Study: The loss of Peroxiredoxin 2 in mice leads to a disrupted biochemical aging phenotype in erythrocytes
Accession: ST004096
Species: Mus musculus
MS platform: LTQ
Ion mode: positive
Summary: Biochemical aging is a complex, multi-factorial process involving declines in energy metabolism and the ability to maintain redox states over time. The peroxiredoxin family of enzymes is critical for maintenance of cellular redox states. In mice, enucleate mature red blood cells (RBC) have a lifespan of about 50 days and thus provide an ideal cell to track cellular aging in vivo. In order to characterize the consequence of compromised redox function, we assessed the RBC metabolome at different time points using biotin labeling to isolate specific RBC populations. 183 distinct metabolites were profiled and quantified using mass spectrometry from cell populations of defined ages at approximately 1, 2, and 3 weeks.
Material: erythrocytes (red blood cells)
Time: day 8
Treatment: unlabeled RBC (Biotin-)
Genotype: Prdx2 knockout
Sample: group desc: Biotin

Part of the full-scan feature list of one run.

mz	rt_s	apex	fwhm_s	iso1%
468.1	350	1.5e4	5	-
403.4	350	1.5e4	4	-
591.4	350	1.5e4	2	-
577.6	350	1.4e4	3	-
132.2	350	1.4e4	6	-
549.7	350	1.4e4	4	-
940.4	350	1.4e4	2	-
289.3	350	1.4e4	5	-
423.9	350	1.3e4	5	-
282.1	350	1.3e4	5	-
446.3	350	1.3e4	6	-
517.3	350	1.2e4	4	-
689.3	350	1.1e4	3	-
621.4	350	1.1e4	4	-
457.1	350	1.1e4	2	-
149.0	351	6.1e4	10	-
897.5	351	5.5e4	3	70
604.6	351	4.9e4	3	-
410.1	351	4.1e4	7	-
217.1	351	3.9e4	5	-
278.3	351	3.3e4	5	-
270.2	351	2.0e4	4	-
370.1	351	1.9e4	3	-
357.3	351	1.8e4	4	-
228.2	351	1.7e4	8	-
717.4	351	1.7e4	4	-
254.2	351	1.7e4	5	-
849.3	351	1.6e4	5	-
253.3	351	1.6e4	5	-
192.1	351	1.5e4	8	-
572.0	351	1.5e4	2	-
963.7	351	1.4e4	3	-
632.1	351	1.3e4	4	-
274.2	351	1.2e4	5	-
775.3	351	1.2e4	4	-
526.0	351	1.1e4	6	-
222.1	351	1.1e4	4	-
490.5	351	1.1e4	4	-
645.6	351	3.4e4	2	30
482.2	351	2.9e4	3	-
865.4	351	2.4e4	3	-
100.2	351	2.3e4	8	-
598.4	351	2.3e4	2	28
157.1	351	2.1e4	10	-
818.6	351	1.9e4	5	-
610.0	351	1.8e4	5	-
888.6	351	1.8e4	4	-
259.2	351	1.4e4	4	-
242.2	351	1.3e4	7	-
512.2	351	1.3e4	3	-
596.2	351	1.2e4	2	-
260.1	351	1.1e4	4	-
866.3	351	3.5e4	3	86
623.5	351	2.7e4	2	53
284.3	351	2.4e4	2	-
483.1	351	1.8e4	3	-
861.3	351	1.6e4	5	-
762.5	351	1.6e4	4	-
971.5	351	1.4e4	3	-
776.4	351	1.3e4	4	-
271.2	351	1.1e4	6	-
811.5	352	3.9e4	4	-
796.2	352	3.3e4	3	-
848.3	352	2.9e4	4	-
579.6	352	2.4e4	1	-
510.5	352	2.3e4	2	-
675.6	352	2.1e4	2	-
883.4	352	2.0e4	2	-
798.4	352	2.0e4	3	-
824.3	352	1.9e4	2	-
858.7	352	1.9e4	4	-
554.4	352	1.9e4	2	-
862.6	352	1.6e4	6	-
331.9	352	1.1e4	2	-
342.2	352	1.1e4	4	-
928.5	352	1.1e4	5	-
795.3	352	1.8e4	3	-
558.2	352	1.7e4	2	-
771.2	352	1.7e4	3	-
466.2	352	1.7e4	6	-
601.3	352	1.5e4	2	55
557.4	352	1.2e4	3	-
778.4	353	2.2e4	4	-
855.3	353	1.6e4	2	-
929.2	353	1.3e4	4	-
926.7	353	2.3e4	5	-
535.5	353	1.2e4	2	-
406.5	353	2.4e4	4	-
449.9	354	4.2e4	2	38
796.5	354	2.4e4	2	-
803.1	354	2.1e4	2	-
918.0	354	1.9e4	4	41
404.7	354	1.3e4	3	-
797.4	354	2.0e4	5	-
491.1	354	1.2e4	2	-
208.3	355	2.1e4	3	-
388.3	355	1.6e4	6	-
771.8	355	1.6e4	8	76
911.2	355	1.2e4	2	-
770.5	355	4.0e4	1	-
